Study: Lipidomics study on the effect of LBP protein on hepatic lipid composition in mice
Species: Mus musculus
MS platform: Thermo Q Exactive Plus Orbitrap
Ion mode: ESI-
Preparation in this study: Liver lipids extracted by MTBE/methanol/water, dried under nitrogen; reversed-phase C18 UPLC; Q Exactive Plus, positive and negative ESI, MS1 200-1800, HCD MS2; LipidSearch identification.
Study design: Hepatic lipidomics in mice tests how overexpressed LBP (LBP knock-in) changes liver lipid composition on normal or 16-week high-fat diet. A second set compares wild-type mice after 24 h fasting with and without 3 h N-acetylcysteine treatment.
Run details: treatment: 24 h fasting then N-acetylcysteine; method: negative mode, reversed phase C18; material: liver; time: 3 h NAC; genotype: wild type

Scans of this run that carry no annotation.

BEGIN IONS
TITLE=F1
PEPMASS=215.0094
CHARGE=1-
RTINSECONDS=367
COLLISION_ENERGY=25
215.009 100
215.127 1
215.058 1
214.960 1
215.048 1
END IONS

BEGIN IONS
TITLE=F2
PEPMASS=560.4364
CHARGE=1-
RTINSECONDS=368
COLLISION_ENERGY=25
560.435 100
225.874 4
146.879 3
98.034 3
184.998 3
248.872 3
END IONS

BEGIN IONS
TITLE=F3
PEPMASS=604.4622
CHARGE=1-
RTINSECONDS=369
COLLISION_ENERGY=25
604.462 100
350.238 3
151.111 1
392.247 1
END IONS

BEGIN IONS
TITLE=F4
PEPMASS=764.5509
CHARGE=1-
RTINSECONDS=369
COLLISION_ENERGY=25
764.550 100
84.949 3
191.131 1
84.956 1
191.153 1
END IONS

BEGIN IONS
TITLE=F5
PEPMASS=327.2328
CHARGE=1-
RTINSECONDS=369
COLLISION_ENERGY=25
327.230 100
283.243 90
227.749 36
301.226 22
229.195 18
266.757 16
277.231 15
END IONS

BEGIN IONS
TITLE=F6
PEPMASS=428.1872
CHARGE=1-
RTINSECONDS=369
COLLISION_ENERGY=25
99.925 100
383.190 87
115.919 77
301.212 54
110.935 19
85.094 18
271.806 14
END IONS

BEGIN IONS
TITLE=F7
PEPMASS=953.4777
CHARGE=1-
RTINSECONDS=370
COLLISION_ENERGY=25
817.502 100
279.233 78
303.233 44
327.229 38
283.244 19
301.238 15
915.600 12
301.205 8
840.287 7
END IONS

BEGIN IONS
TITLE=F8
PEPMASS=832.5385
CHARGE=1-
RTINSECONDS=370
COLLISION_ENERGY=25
764.551 100
301.226 5
84.950 3
832.543 2
END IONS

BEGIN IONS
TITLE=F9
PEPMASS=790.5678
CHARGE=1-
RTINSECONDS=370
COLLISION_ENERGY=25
790.567 100
301.223 5
522.814 3
78.010 3
158.975 3
END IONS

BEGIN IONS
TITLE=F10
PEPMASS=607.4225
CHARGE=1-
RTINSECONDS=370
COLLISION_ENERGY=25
301.213 100
168.061 79
323.726 72
END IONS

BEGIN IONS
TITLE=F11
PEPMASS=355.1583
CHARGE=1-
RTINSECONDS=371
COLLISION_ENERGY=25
355.158 100
116.927 21
115.920 6
99.925 6
116.141 4
END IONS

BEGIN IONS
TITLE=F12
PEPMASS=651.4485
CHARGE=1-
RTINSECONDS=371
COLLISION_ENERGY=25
255.233 100
228.226 39
301.205 29
308.997 27
243.211 26
387.439 23
144.153 22
END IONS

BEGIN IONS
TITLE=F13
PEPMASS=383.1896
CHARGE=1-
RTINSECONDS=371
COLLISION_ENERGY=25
383.189 100
116.928 19
99.925 6
301.216 4
115.920 4
339.200 2
111.023 2
END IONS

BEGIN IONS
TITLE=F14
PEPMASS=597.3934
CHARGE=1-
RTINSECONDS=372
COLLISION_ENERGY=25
301.220 100
110.946 33
173.175 32
86.094 31
365.430 29
590.953 28
153.144 28
381.757 26
END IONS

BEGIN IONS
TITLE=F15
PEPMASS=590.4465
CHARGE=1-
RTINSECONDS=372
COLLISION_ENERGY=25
590.446 100
301.238 6
162.022 4
355.397 4
141.117 3
END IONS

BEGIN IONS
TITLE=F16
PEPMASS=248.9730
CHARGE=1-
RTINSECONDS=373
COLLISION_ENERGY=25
248.973 100
112.985 4
154.973 1
END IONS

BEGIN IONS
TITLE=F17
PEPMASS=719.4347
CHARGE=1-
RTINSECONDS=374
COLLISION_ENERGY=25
112.985 100
301.205 51
121.871 16
130.119 15
END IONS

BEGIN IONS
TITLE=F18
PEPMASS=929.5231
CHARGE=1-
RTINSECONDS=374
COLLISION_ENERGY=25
793.501 100
303.233 88
279.233 78
929.521 53
227.150 23
152.995 10
241.012 10
456.209 10
END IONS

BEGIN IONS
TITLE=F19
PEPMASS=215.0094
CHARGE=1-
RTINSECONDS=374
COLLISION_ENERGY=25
215.009 100
215.128 1
215.048 1
215.057 1
214.960 1
END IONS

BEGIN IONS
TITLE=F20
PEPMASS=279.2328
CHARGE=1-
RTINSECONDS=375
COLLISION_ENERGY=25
279.233 100
130.970 1
END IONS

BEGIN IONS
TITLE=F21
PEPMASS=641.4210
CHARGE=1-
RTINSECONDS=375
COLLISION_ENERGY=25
301.232 100
428.242 40
259.255 37
118.017 35
169.014 33
109.958 30
END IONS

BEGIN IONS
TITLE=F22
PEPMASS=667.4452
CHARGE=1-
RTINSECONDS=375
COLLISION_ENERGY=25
255.232 100
229.800 25
401.138 21
152.078 19
419.043 18
152.109 18
451.978 18
END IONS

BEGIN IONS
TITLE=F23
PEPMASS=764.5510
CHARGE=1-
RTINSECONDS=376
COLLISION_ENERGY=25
764.551 100
301.224 3
84.949 3
115.920 2
158.974 1
191.134 1
99.856 1
433.123 1
END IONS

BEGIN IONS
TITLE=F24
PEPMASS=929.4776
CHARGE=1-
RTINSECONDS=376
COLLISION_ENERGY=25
279.233 100
793.503 100
303.233 94
279.266 7
791.901 6
301.228 6
693.730 6
110.934 6
134.059 5
219.145 5
END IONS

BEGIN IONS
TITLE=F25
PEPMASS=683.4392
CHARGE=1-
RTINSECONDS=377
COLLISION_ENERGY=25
255.233 100
231.372 80
278.738 56
292.665 54
95.128 48
174.417 46
126.222 45
END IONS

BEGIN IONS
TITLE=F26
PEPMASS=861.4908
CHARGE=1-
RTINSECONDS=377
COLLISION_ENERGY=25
279.233 100
303.233 93
793.502 87
259.243 6
229.002 3
646.280 2
835.353 2
END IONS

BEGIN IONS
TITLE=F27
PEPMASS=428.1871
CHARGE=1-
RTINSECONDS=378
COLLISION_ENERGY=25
383.188 100
227.124 96
99.925 82
301.228 74
115.920 60
100.932 43
144.901 41
168.050 38
203.078 33
75.978 33
END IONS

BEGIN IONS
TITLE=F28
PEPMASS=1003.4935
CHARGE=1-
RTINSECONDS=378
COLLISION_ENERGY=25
867.516 100
329.250 87
327.233 63
283.242 23
301.207 22
301.241 15
880.537 12
END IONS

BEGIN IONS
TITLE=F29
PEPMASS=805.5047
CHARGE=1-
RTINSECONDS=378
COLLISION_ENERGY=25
267.233 100
805.508 88
327.233 44
283.242 23
281.249 16
110.938 15
301.222 14
432.275 13
112.925 11
268.272 11
END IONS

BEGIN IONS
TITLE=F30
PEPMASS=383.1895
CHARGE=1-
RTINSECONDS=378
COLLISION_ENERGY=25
383.189 100
116.928 23
301.233 9
99.925 8
115.919 4
350.011 3
END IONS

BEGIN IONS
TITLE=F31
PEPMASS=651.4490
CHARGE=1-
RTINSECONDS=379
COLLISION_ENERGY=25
255.233 100
480.931 34
471.855 32
213.851 28
END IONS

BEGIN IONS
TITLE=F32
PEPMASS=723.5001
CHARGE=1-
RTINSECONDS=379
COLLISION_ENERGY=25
115.920 100
158.974 95
301.210 38
425.364 9
144.012 9
113.129 8
END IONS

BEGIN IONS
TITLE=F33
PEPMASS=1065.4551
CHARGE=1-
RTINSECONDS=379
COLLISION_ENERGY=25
793.511 100
301.210 61
279.232 46
303.232 44
295.077 21
123.106 20
END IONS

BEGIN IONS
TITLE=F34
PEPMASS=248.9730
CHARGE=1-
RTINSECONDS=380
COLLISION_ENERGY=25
248.973 100
112.984 3
154.973 1
END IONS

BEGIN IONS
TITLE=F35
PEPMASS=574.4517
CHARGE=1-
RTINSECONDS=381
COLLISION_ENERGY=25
574.451 100
301.241 1
301.201 1
END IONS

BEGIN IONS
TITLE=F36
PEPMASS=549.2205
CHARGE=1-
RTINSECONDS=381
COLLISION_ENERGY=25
91.487 100
110.944 96
503.215 96
101.550 94
341.124 93
222.383 91
104.492 91
124.456 90
231.374 87
END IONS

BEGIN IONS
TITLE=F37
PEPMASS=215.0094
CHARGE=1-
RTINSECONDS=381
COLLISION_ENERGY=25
215.009 100
215.127 1
215.059 1
214.961 1
214.970 1
215.048 1
END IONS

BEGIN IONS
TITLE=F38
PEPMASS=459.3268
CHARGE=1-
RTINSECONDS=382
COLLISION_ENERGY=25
459.327 100
226.867 3
447.928 1
197.232 1
END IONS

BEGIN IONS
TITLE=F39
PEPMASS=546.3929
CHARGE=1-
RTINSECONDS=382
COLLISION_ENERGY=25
546.393 100
196.037 8
301.218 6
478.296 6
281.248 5
358.343 5
140.011 4
206.081 4
404.072 4
110.945 4
END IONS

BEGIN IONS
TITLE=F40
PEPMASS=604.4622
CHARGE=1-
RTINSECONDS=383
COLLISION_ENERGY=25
604.462 100
301.222 13
473.937 4
226.044 4
END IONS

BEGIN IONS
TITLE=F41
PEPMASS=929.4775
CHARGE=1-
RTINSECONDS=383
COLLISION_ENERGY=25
793.500 100
279.234 60
303.234 58
281.249 20
338.999 12
203.049 12
553.983 11
274.061 11
757.539 11
221.765 11
END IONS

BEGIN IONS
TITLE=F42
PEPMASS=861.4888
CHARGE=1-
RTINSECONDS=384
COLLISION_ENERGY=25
793.502 100
279.233 83
303.233 65
281.248 26
301.218 21
168.047 10
660.648 7
145.836 7
773.108 6
141.862 6
END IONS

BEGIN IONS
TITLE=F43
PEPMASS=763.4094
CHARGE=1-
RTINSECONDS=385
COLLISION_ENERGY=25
301.226 100
115.919 49
158.975 45
112.985 34
327.233 28
249.291 26
165.874 25
101.114 24
END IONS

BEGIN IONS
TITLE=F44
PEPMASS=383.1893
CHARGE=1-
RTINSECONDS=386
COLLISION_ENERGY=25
383.189 100
116.928 17
301.228 12
99.925 8
115.919 6
269.918 4
137.950 4
END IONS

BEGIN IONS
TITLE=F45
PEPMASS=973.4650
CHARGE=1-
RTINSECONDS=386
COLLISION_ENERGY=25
279.233 100
769.502 68
905.515 10
301.236 7
112.985 6
391.396 4
180.068 3
110.942 3
END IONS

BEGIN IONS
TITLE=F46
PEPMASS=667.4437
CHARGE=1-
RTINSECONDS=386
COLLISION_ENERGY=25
301.219 100
255.233 73
94.870 27
296.956 23
385.246 23
94.060 23
444.711 23
639.811 22
345.708 22
END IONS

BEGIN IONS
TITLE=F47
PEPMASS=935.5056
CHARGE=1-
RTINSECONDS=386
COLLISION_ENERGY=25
867.527 100
329.248 62
327.233 59
112.985 25
168.069 20
93.023 19
END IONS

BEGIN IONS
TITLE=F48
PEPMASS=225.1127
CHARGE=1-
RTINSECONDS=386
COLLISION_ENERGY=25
225.113 100
181.122 22
207.102 20
181.085 17
150.930 13
163.111 13
END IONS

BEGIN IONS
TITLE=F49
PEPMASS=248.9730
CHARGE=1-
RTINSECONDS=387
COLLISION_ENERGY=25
248.973 100
112.985 3
154.972 1
226.895 1
END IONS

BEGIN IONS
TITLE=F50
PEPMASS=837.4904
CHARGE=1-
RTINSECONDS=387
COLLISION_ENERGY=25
279.233 100
769.503 46
301.224 2
END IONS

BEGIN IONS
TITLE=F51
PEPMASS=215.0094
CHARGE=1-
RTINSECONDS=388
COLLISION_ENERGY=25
215.009 100
215.127 1
214.960 1
215.048 1
215.057 1
END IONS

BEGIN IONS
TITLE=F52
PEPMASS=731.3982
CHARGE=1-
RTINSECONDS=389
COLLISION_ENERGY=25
115.920 100
158.974 96
226.749 13
301.211 9
100.933 7
89.085 5
290.688 5
171.930 4
197.238 4
137.881 4
END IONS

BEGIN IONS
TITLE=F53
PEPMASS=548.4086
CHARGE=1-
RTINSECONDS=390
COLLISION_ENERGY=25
548.408 100
487.353 4
283.264 3
140.011 3
301.231 3
480.316 3
130.855 2
293.773 2
END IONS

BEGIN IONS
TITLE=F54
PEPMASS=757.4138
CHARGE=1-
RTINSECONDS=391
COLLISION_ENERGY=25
115.920 100
158.975 93
301.220 20
180.173 8
535.476 7
END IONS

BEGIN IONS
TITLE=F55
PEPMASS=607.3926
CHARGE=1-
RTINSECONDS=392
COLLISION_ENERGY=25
277.123 100
472.696 25
301.221 22
124.068 21
318.377 20
END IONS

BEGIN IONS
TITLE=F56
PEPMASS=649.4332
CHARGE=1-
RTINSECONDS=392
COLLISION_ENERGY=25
255.232 100
301.228 31
448.777 30
505.850 26
372.982 25
159.928 24
END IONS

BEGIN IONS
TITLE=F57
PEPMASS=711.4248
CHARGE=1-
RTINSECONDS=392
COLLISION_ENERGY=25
112.985 100
301.225 25
650.695 11
110.945 11
END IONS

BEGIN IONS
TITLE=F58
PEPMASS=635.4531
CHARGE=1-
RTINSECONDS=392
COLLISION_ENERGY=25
226.763 100
301.223 67
502.856 41
277.124 35
86.944 33
255.232 30
END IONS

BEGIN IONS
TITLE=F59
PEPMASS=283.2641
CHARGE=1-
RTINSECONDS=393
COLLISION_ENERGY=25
283.264 100
265.181 11
END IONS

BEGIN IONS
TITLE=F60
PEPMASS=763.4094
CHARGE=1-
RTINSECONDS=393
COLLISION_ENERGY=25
115.919 100
158.975 58
280.235 57
119.968 31
END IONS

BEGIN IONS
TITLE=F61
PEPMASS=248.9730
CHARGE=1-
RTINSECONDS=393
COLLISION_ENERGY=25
248.973 100
112.984 3
154.973 1
END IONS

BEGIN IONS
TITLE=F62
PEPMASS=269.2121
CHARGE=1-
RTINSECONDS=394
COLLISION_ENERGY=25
269.212 100
225.222 5
END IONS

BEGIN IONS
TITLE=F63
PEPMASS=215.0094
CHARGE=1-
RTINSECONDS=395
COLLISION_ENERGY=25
215.009 100
215.127 1
214.960 1
END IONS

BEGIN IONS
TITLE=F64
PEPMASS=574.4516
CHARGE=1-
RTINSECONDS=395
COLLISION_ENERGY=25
574.451 100
227.017 1
301.213 1
226.993 1
END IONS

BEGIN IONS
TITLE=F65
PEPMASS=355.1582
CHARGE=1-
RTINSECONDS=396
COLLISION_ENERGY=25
355.158 100
116.927 20
227.212 13
301.234 6
115.920 6
99.925 5
144.909 5
243.834 4
END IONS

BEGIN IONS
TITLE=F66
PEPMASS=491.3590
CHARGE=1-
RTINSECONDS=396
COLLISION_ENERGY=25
231.373 100
144.876 80
104.578 69
END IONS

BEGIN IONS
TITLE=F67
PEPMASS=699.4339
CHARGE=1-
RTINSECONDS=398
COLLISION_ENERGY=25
255.233 100
529.526 48
89.765 47
194.632 44
100.775 39
END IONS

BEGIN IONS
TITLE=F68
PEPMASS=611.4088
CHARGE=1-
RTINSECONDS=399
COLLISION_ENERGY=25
301.221 100
85.892 29
227.811 27
119.048 25
83.059 25
END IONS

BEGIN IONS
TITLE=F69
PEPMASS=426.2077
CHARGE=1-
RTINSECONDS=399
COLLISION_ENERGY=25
400.229 100
115.920 69
99.924 53
381.172 51
116.927 40
301.221 28
221.748 28
93.117 25
283.068 24
113.873 24
END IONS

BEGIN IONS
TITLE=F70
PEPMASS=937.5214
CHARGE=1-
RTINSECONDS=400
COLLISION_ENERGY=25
331.263 100
869.539 62
327.234 58
329.248 28
301.238 20
283.243 15
442.101 11
184.805 10
416.368 10
168.895 9
END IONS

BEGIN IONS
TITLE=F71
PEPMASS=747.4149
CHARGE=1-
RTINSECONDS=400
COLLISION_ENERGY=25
115.920 100
158.974 57
301.229 54
577.192 23
96.923 21
END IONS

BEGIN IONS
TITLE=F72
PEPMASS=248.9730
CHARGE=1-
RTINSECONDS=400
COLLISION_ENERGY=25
248.973 100
112.985 4
154.973 1
END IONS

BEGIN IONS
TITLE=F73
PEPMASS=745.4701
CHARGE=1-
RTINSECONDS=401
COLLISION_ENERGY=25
699.468 100
226.770 57
301.206 31
115.919 30
301.239 26
277.757 22
110.951 22
146.110 19
144.922 18
END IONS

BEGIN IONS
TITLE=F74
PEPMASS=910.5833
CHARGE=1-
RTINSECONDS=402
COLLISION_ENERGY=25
283.264 100
656.514 33
81.543 30
270.985 29
200.507 28
183.719 27
144.277 25
100.485 25
END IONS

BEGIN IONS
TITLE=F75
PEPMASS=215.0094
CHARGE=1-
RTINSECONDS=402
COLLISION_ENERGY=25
215.009 100
215.128 1
215.058 1
215.048 1
214.960 1
END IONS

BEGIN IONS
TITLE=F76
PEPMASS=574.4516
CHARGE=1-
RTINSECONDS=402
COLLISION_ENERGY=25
574.451 100
301.213 1
END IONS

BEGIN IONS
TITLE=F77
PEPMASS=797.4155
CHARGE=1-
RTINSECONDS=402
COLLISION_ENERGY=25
115.920 100
158.974 84
280.238 27
279.234 21
305.249 18
737.498 12
307.253 12
301.223 11
281.239 10
306.251 9
END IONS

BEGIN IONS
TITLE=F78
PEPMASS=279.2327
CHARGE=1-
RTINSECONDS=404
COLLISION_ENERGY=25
279.233 100
110.944 1
END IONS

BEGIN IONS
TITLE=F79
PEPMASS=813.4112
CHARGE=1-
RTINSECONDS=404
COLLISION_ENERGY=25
115.920 100
158.975 74
100.933 14
301.206 11
588.652 6
112.984 5
410.083 5
END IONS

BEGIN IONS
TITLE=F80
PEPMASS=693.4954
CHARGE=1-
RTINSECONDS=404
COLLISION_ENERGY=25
301.236 100
279.232 44
178.983 41
283.263 39
END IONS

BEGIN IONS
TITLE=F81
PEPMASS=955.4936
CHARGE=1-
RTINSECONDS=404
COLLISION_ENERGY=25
819.519 100
279.233 84
329.248 63
285.258 10
781.470 9
301.214 8
362.223 8
382.839 8
171.190 6
END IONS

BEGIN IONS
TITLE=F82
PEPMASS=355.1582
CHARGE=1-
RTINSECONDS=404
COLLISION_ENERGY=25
355.158 100
116.927 27
301.209 12
79.930 5
END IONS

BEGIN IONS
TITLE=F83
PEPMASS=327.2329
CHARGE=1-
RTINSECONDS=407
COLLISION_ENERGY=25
283.242 100
301.227 61
75.008 36
191.106 23
108.010 22
124.995 20
142.069 19
END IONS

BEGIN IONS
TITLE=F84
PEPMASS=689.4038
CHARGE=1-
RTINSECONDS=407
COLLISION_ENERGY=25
255.232 100
301.207 39
643.422 35
111.080 35
619.817 32
97.919 24
196.033 24
148.054 24
482.228 24
END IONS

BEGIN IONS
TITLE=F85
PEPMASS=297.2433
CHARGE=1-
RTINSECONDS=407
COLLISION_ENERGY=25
297.243 100
160.975 4
END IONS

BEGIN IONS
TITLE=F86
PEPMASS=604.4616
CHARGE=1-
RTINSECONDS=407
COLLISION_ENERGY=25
604.463 100
168.066 1
120.068 1
END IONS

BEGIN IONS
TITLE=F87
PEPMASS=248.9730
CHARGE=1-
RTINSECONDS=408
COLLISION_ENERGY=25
248.973 100
112.985 4
154.973 1
226.895 1
END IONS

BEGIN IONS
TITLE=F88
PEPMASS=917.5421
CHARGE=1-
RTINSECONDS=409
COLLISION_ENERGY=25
899.529 100
241.011 93
917.547 88
581.311 71
317.211 67
96.959 67
283.263 65
297.036 47
419.254 41
507.317 37
END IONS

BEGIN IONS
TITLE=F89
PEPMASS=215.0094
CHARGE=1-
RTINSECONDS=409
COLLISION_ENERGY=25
215.009 100
215.128 1
215.058 1
215.048 1
214.960 1
END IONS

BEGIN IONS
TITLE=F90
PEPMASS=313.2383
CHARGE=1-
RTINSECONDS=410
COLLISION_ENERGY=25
75.008 100
313.238 80
255.234 27
301.233 23
269.212 10
255.261 7
219.821 6
295.228 6
92.126 6
178.803 5
END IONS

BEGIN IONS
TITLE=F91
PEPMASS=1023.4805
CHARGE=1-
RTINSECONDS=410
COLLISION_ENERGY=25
819.517 100
281.248 61
327.232 34
301.232 11
283.243 10
1001.582 6
301.198 6
295.932 5
263.848 5
END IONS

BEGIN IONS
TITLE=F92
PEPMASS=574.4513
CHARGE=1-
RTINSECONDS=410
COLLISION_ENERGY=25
574.452 100
301.220 14
110.940 4
543.092 4
96.929 4
END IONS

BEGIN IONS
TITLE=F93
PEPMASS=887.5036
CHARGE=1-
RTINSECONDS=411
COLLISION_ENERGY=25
281.248 100
819.519 100
327.233 67
283.243 24
279.233 9
329.249 6
113.023 4
91.057 4
301.238 4
229.196 3
END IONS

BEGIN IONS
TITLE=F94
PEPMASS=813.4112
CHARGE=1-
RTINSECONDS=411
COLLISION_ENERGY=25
115.920 100
158.975 81
301.228 32
343.295 13
358.782 12
741.445 11
292.166 11
100.914 10
113.020 9
END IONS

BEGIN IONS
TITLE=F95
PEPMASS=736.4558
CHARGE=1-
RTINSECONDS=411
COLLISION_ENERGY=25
255.233 100
301.182 71
452.280 29
514.222 20
END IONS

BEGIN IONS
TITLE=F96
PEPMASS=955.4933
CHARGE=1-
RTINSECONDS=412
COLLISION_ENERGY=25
819.518 100
281.248 77
327.233 49
283.243 15
887.534 8
329.248 6
279.232 5
390.093 4
868.549 4
222.942 3
END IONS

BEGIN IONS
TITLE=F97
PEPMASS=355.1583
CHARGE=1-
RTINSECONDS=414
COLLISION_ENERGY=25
355.158 100
116.928 25
301.221 18
115.920 10
297.252 6
175.226 6
END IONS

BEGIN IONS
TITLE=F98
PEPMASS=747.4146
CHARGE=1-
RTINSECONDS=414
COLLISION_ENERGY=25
115.920 100
158.975 47
301.229 35
508.146 22
110.950 22
244.014 21
144.912 21
76.983 19
122.077 17
END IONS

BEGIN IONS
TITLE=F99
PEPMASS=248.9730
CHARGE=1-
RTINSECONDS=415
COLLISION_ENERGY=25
248.973 100
112.985 3
154.973 1
END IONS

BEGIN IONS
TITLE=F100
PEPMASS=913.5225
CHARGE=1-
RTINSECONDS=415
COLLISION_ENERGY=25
303.233 100
331.264 98
845.533 79
301.241 12
301.202 11
520.872 8
259.243 7
112.984 6
144.908 6
END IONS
